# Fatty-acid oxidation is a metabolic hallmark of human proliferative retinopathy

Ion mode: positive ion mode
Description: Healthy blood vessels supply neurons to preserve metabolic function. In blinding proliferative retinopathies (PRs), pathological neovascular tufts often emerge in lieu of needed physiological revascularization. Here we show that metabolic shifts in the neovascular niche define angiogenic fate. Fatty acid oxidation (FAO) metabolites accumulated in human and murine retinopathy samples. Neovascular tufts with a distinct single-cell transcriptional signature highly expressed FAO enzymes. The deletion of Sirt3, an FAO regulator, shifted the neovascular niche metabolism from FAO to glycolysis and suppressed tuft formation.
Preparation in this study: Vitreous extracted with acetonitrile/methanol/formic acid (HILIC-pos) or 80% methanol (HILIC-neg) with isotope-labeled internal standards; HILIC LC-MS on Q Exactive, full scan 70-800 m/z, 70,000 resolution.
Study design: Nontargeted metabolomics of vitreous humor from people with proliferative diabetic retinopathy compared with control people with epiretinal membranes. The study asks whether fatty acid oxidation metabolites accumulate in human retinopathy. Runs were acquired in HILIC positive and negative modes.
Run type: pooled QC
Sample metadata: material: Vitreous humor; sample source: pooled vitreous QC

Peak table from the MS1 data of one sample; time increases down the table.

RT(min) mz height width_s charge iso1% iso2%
2.41 454.172 8.9e4 18 - - -
2.41 168.077 8.9e4 12 - - -
2.41 363.219 8.1e4 8 - - -
2.42 338.343 9.7e5 5 1 21 -
2.42 245.139 7.5e5 4 1 11 -
2.42 227.128 3.9e5 5 1 16 -
2.42 110.072 3.4e5 5 - - -
2.42 76.039 1.3e5 4 - - -
2.42 97.076 9.9e4 9 - - -
2.42 126.066 9.8e4 8 - - -
2.43 125.090 7.4e5 4 - - -
2.43 384.078 2.2e5 4 - - -
2.43 375.239 1.1e5 4 - - -
2.43 172.116 8.0e4 83 - - -
2.44 298.275 1.5e6 3 1 18 -
2.44 183.079 6.2e5 3 - - -
2.44 231.123 4.8e5 2 - - -
2.44 401.291 4.6e5 3 1 20 -
2.44 200.201 2.8e5 3 - - -
2.44 213.113 2.4e5 3 - - -
2.44 301.165 2.2e5 3 - - -
2.44 343.260 2.2e5 2 - - -
2.44 155.047 1.8e5 2 - - -
2.44 365.270 1.7e5 3 - - -
2.44 380.338 1.5e5 2 - - -
2.44 383.280 1.5e5 3 - - -
2.44 116.071 1.4e5 3 - - -
2.44 191.143 1.4e5 9 - - -
2.44 583.256 1.3e5 4 - - -
2.44 363.311 1.3e5 3 - - -
2.44 210.080 1.2e5 3 - - -
2.44 229.144 1.1e5 21 - - -
2.44 355.285 1.1e5 2 - - -
2.44 293.212 9.2e4 4 - - -
2.44 105.037 8.7e4 3 - - -
2.44 281.175 8.6e4 5 - - -
2.44 373.296 8.5e4 2 - - -
2.44 377.327 8.4e4 3 - - -
2.44 297.170 8.2e4 4 - - -
2.44 345.276 8.0e4 3 - - -
2.45 280.264 1.5e6 2 1 18 -
2.45 372.348 1.3e6 3 1 25 -
2.45 123.081 1.1e6 4 1 7 -
2.45 341.233 1.1e6 3 1 17 -
2.45 254.212 9.3e5 2 1 16 -
2.45 323.222 8.7e5 3 1 22 -
2.45 95.086 8.4e5 3 - - -
2.45 242.212 7.8e5 3 1 14 -
2.45 336.327 6.4e5 3 1 21 -
2.45 291.196 6.2e5 4 1 22 -
2.45 354.337 6.1e5 3 1 20 -
2.45 273.254 5.1e5 3 - - -
2.45 115.076 5.1e5 4 - - -
2.45 133.101 4.8e5 3 - - -
2.45 229.180 4.7e5 3 - - -
2.45 121.101 4.5e5 4 - - -
2.45 151.148 4.4e5 3 - - -
2.45 141.091 4.3e5 4 - - -
2.45 272.223 4.1e5 2 - - -
2.45 111.081 4.0e5 4 - - -
2.45 97.065 3.9e5 5 - - -
2.45 305.212 3.8e5 3 - - -
2.45 240.196 3.6e5 3 - - -
2.45 149.133 3.6e5 3 - - -
2.45 268.228 3.6e5 2 - - -
2.45 129.091 3.5e5 2 - - -
2.45 232.191 3.4e5 2 - - -
2.45 135.117 3.4e5 3 - - -
2.45 438.380 3.4e5 3 1 25 -
2.45 475.298 3.3e5 2 - - -
2.45 81.070 3.2e5 4 - - -
2.45 83.086 3.1e5 3 - - -
2.45 172.170 3.0e5 2 - - -
2.45 258.207 3.0e5 2 - - -
2.45 123.117 3.0e5 5 - - -
2.45 97.101 3.0e5 2 - - -
2.45 250.178 3.0e5 2 - - -
2.45 151.112 2.9e5 5 - - -
2.45 139.076 2.9e5 12 - - -
2.45 139.112 2.8e5 6 - - -
2.45 296.259 2.8e5 2 - - -
2.45 163.148 2.7e5 3 - - -
2.45 243.123 2.6e5 4 - - -
2.45 185.031 2.6e5 14 - - -
2.45 239.201 2.6e5 4 - - -
2.45 229.194 2.5e5 2 - - -
2.45 352.322 2.4e5 3 - - -
2.45 294.243 2.4e5 3 - - -
2.45 165.164 2.3e5 2 - - -
2.45 197.154 2.3e5 3 - - -
2.45 426.359 2.1e5 2 - - -
2.45 221.191 2.1e5 2 - - -
2.45 263.238 2.1e5 3 - - -
2.45 452.374 2.1e5 2 - - -
2.45 179.143 2.1e5 3 - - -
2.45 266.152 2.0e5 2 - - -
2.45 418.317 1.9e5 2 - - -
2.45 169.123 1.8e5 8 - - -
2.45 452.396 1.8e5 4 - - -
2.45 156.139 1.8e5 8 - - -
2.45 111.117 1.8e5 3 - - -
2.45 233.190 1.7e5 2 - - -
2.45 419.220 1.7e5 3 - - -
2.45 327.217 1.6e5 7 - - -
2.45 184.170 1.6e5 3 - - -
2.45 267.160 1.5e5 3 - - -
2.45 210.186 1.4e5 2 - - -
2.45 105.070 1.4e5 5 - - -
2.45 225.149 1.3e5 4 - - -
2.45 161.133 1.3e5 3 - - -
2.45 299.140 1.3e5 2 - - -
2.45 113.096 1.3e5 4 - - -
2.45 415.317 1.3e5 2 - - -
2.45 177.128 1.2e5 6 - - -
2.45 223.133 1.2e5 6 - - -
2.45 370.332 1.2e5 3 - - -
2.45 215.128 1.2e5 6 - - -
2.45 237.149 1.2e5 6 - - -
2.45 93.070 1.1e5 16 - - -
2.45 328.322 1.1e5 2 - - -
2.45 253.144 1.0e5 4 - - -
2.45 310.238 1.0e5 3 - - -
2.45 223.170 1.0e5 5 - - -
2.45 339.217 9.8e4 5 - - -
2.45 437.231 9.8e4 5 - - -
2.45 405.286 9.7e4 4 - - -
2.45 381.264 9.6e4 3 - - -
2.45 207.102 9.5e4 5 - - -
2.45 420.333 9.1e4 39 - - -
2.45 219.138 9.0e4 3 - - -
2.45 437.375 8.8e4 2 - - -
2.45 183.175 8.5e4 2 - - -
2.45 353.269 8.3e4 4 - - -
2.45 285.170 8.0e4 5 - - -
2.45 429.192 8.0e4 3 - - -
2.46 214.181 1.1e6 3 1 10 -
2.46 208.170 6.9e5 3 1 13 -
2.46 180.175 4.2e5 3 - - -
2.46 147.117 3.4e5 4 - - -
2.46 227.165 3.0e5 3 - - -
2.46 203.140 2.5e5 2 - - -
2.46 309.207 2.5e5 8 - - -
2.46 251.165 2.3e5 3 - - -
2.46 181.159 2.0e5 3 - - -
2.46 404.302 1.9e5 2 - - -
2.46 144.139 1.8e5 3 - - -
2.46 289.249 1.8e5 2 - - -
2.46 188.067 1.6e5 8 - - -
2.46 245.175 1.5e5 3 - - -
2.46 376.270 1.3e5 6 - - -
2.46 137.133 1.2e5 5 - - -
2.46 173.133 1.2e5 3 - - -
2.46 231.073 9.9e4 3 - - -
2.46 253.180 9.2e4 5 - - -
2.46 159.117 9.1e4 7 - - -
2.46 249.149 8.6e4 4 - - -
2.46 276.233 8.1e4 3 - - -
2.47 183.138 5.9e5 3 - - -
2.47 165.128 3.0e5 4 - - -
2.47 85.065 2.2e5 6 - - -
2.47 116.107 1.2e5 10 - - -
2.47 259.155 1.1e5 5 - - -
2.47 447.171 2.5e5 2 - - -
2.47 195.138 2.5e5 5 - - -
2.47 194.154 9.6e4 5 - - -
2.47 224.186 9.1e4 3 - - -
2.47 474.165 8.6e4 3 - - -
2.48 207.160 1.5e6 5 1 11 23
2.48 73.065 1.1e6 6 1 4 -
2.48 218.154 5.0e5 3 - - -
2.48 131.107 5.0e5 5 - - -
2.48 230.176 4.0e5 3 - - -
2.48 387.275 2.1e5 5 - - -
2.48 139.043 2.0e5 5 - - -
2.48 369.265 1.3e5 5 - - -
2.48 182.962 1.3e5 24 - - -
2.48 149.118 1.1e5 5 - - -
2.48 343.189 9.6e4 2 - - -
2.48 229.144 8.6e4 3 - - -
2.49 279.094 8.4e4 3 - - -
2.50 223.116 4.3e5 5 1 16 -
2.50 210.061 3.5e5 12 - - -
2.50 345.228 2.6e5 9 1 22 -
2.50 117.091 1.8e5 8 - - -
2.50 244.228 9.2e4 3 - - -
2.52 198.149 1.4e6 5 1 11 -
2.52 186.149 2.4e5 7 - - -
2.52 216.160 2.1e5 5 - - -
2.52 181.123 2.0e5 7 - - -
2.52 156.102 1.4e5 6 - - -
2.53 85.076 2.7e5 4 - - -
2.54 401.210 1.0e5 5 - - -
2.55 589.230 2.5e5 3 1 29 -
2.55 242.176 1.9e5 5 - - -
2.55 606.256 1.3e5 3 - - -
2.55 227.212 1.0e5 4 - - -
2.55 204.139 8.9e4 5 - - -
2.56 540.085 2.3e5 3 - - -
2.56 558.095 1.8e5 4 - - -
2.56 172.130 9.2e4 6 - - -
